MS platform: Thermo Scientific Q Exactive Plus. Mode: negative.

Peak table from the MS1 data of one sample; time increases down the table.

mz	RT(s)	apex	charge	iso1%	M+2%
391.1002	77	7.4e5	-	-	-
354.1059	77	6.6e5	-	-	-
186.0411	77	5.9e5	-	-	-
238.0724	77	5.6e5	-	-	-
260.0778	77	5.3e5	-	-	-
160.0440	77	5.1e5	-	-	-
299.0636	77	5.1e5	-	-	-
185.0935	77	4.9e5	-	-	-
216.0516	77	4.3e5	-	-	-
251.0776	77	3.9e5	-	-	-
446.1424	77	3.8e5	-	-	-
241.0583	77	3.6e5	-	-	-
94.0299	77	3.6e5	-	-	-
405.1521	77	3.6e5	-	-	-
248.0237	77	3.3e5	-	-	-
288.0365	77	3.3e5	-	-	-
217.0355	77	2.8e5	-	-	-
108.0204	77	2.4e5	-	-	-
198.0410	77	2.4e5	-	-	-
92.0255	77	2.3e5	-	-	-
201.1248	77	2.1e5	-	-	-
351.0943	77	1.9e5	-	-	-
136.0284	77	1.9e5	-	-	-
495.1841	77	1.8e5	-	-	-
200.0569	77	1.8e5	-	-	-
352.1253	77	1.7e5	-	-	-
189.0310	77	1.7e5	-	-	-
440.1408	77	1.7e5	-	-	-
273.1096	77	1.7e5	-	-	-
249.0620	77	1.6e5	-	-	-
204.0338	77	1.4e5	-	-	-
232.0829	77	1.4e5	-	-	-
339.0939	77	1.4e5	-	-	-
180.0530	77	1.4e5	-	-	-
189.0772	77	1.3e5	-	-	-
201.0520	77	1.2e5	-	-	-
250.0394	77	1.2e5	-	-	-
302.0884	77	1.2e5	-	-	-
181.9955	77	1.2e5	-	-	-
166.0147	77	1.1e5	-	-	-
779.2679	77	1.1e5	-	-	-
357.1046	77	1.1e5	-	-	-
244.0829	77	1.1e5	-	-	-
216.9927	77	1.0e5	-	-	-
286.1049	77	1.0e5	-	-	-
317.1721	77	9.7e4	-	-	-
246.0623	77	9.6e4	-	-	-
130.0511	77	5.6e5	-	-	-
705.2466	77	5.5e5	1	30	-
373.2095	77	2.3e5	-	-	-
91.0037	77	1.9e5	-	-	-
224.0931	77	1.4e5	-	-	-
182.0461	77	9.9e4	-	-	-
222.0447	78	2.1e5	-	-	-
176.0024	78	1.2e5	-	-	-
144.0668	79	5.3e5	-	-	-
170.0462	79	4.0e5	-	-	-
173.0821	79	2.7e5	-	-	-
222.9921	79	1.7e5	-	-	-
195.0336	79	1.6e5	-	-	-
813.2757	79	1.5e5	-	-	-
377.1206	79	1.4e5	-	-	-
102.0561	79	1.2e5	-	-	-
205.0356	80	1.1e6	1	6	-
266.0786	80	1.0e5	-	-	-
355.1249	80	1.0e5	-	-	-
179.0215	81	1.9e5	-	-	-
245.1146	81	1.0e6	1	10	-
361.1410	81	5.1e5	1	21	-
399.0967	81	2.8e5	1	17	-
226.0724	81	1.8e5	-	-	-
306.0582	81	1.8e5	1	15	-
163.0404	81	1.6e5	-	-	-
312.0953	81	1.6e5	-	-	-
596.1342	81	1.5e5	-	-	-
224.0060	81	9.9e4	-	-	-
264.0284	81	9.7e4	-	-	-
383.1230	82	3.3e5	1	22	-
203.1041	82	3.3e5	-	-	-
231.1353	82	2.6e5	-	-	-
230.0673	82	2.4e5	1	12	-
248.0545	82	1.9e5	-	-	-
408.2145	82	1.6e5	1	14	-
325.9974	82	1.6e5	-	-	-
334.0052	82	1.0e5	-	-	-
270.1100	82	1.3e5	-	-	-
165.0229	82	1.3e5	-	-	-
164.0720	83	6.6e5	-	-	-
223.0286	83	1.7e5	1	7	-
300.0841	83	1.1e5	-	-	-
495.1839	84	1.2e5	1	20	-
261.1096	85	1.9e5	-	-	-
230.1150	85	1.7e5	-	-	-
241.0835	85	1.0e5	-	-	-
705.2467	86	4.2e5	1	30	8
244.1306	86	1.9e5	-	-	-
346.1624	86	1.4e5	-	-	-
260.0238	87	6.3e5	1	9	4
157.0144	87	5.5e5	1	5	-
187.1091	87	4.5e5	1	9	-
179.0023	87	4.1e5	1	5	5
585.2155	87	2.9e5	1	23	-
187.0251	87	2.1e5	1	10	-
355.0999	88	1.0e6	1	12	3
142.0511	88	3.7e5	1	7	-
282.0847	88	3.1e5	1	10	-
410.1308	88	2.3e5	1	14	-
232.0829	88	2.2e5	1	9	-
257.0284	88	1.1e5	-	-	-
345.0943	89	4.9e5	1	12	-
99.0089	89	3.5e5	-	-	-
96.9602	89	3.1e5	-	-	-
193.0179	89	1.6e5	-	-	-
302.0337	89	1.4e5	1	15	-
310.0416	89	1.1e5	-	-	-
222.0410	90	2.6e5	1	11	-
189.0884	90	1.6e5	-	-	-
130.0511	90	6.8e5	1	5	-
267.0739	90	3.5e5	1	11	-
317.0993	90	2.2e5	1	17	-
263.0444	90	1.6e5	1	11	36
177.0230	90	9.5e4	-	-	-
217.1197	90	2.7e5	1	9	-
331.1151	90	2.5e5	1	13	-
88.0405	90	1.7e5	-	-	-
200.0568	90	1.6e5	-	-	-
733.2779	90	1.1e5	1	34	-
185.0096	91	1.6e5	-	-	-
205.0721	91	1.3e5	-	-	-
274.0936	91	1.2e5	-	-	-
171.0275	92	1.2e5	-	-	-
147.0664	93	8.4e5	-	-	-
231.0990	93	7.3e5	1	10	-
213.0885	93	1.2e5	-	-	-
259.0939	94	1.2e5	-	-	-
207.0878	95	1.5e5	-	-	-
147.0302	96	7.6e5	-	-	-
215.1405	96	1.7e5	1	13	-
218.1038	97	9.0e5	1	10	-
281.0995	97	3.8e5	1	10	-
361.1074	97	3.5e5	1	15	21
369.1151	97	1.6e5	1	16	-
225.0522	97	1.6e5	1	11	15
198.0751	97	1.5e5	-	-	-
491.1943	97	1.1e5	1	21	-
258.0446	97	4.6e5	1	11	11
276.0180	97	4.6e5	1	9	-
209.0494	97	4.4e5	1	8	5
259.1304	97	3.3e5	1	13	-
284.0260	97	2.6e5	1	8	8
216.0340	97	2.1e5	1	10	6
153.0327	97	2.0e5	-	-	-
406.1050	97	1.2e5	1	16	-
244.0330	97	9.7e4	-	-	-
205.0357	98	1.8e5	-	-	-
216.0881	98	4.0e5	1	10	-
230.0132	98	1.8e5	1	8	-
214.0726	98	1.3e5	1	11	-
329.0858	98	1.1e5	-	-	-
215.1042	99	1.1e5	-	-	-
165.0421	100	2.2e5	-	-	-
325.1080	102	1.3e5	1	17	-
119.0504	102	1.2e5	-	-	-
186.0776	102	1.0e5	1	12	-
273.1461	102	4.0e5	1	13	-
194.0496	102	3.7e5	-	-	-
144.0669	102	3.2e5	-	-	-
171.0238	102	2.2e5	1	7	4
159.0666	103	5.4e5	-	-	-
157.0509	103	5.4e5	-	-	-
157.0509	105	5.7e5	1	8	-
159.0665	107	1.1e6	1	8	-
94.0300	107	9.0e5	1	4	-
145.0509	107	3.1e5	1	8	-
201.0158	107	1.1e5	-	-	-
184.0619	109	1.3e5	1	8	-
112.9857	110	4.5e5	-	-	-
163.0615	111	9.2e5	1	6	1
495.1708	113	5.2e5	1	20	8
478.1806	113	3.7e5	1	21	8
262.0396	114	1.2e5	1	10	-
267.0739	114	1.0e6	1	10	2
181.0371	114	1.9e5	1	6	-
330.0697	115	1.2e5	-	-	-
104.0436	116	1.1e5	1	12	-
273.1098	117	1.2e5	1	11	-
206.0462	119	7.1e5	-	-	-
112.9858	119	4.6e5	-	-	-
211.0729	119	3.8e5	1	10	-
169.0146	120	1.8e5	1	8	-
88.9882	123	7.3e5	-	-	-
147.0666	123	4.5e5	-	-	-
202.0725	124	1.1e6	1	8	1
243.0514	124	1.8e5	1	12	-
115.0402	125	7.7e5	-	-	-
112.9858	125	4.6e5	-	-	-
147.0665	126	7.7e5	1	7	1
237.0886	126	1.3e5	1	13	-
165.0420	128	3.8e5	-	-	-
373.2098	130	1.0e5	1	15	-
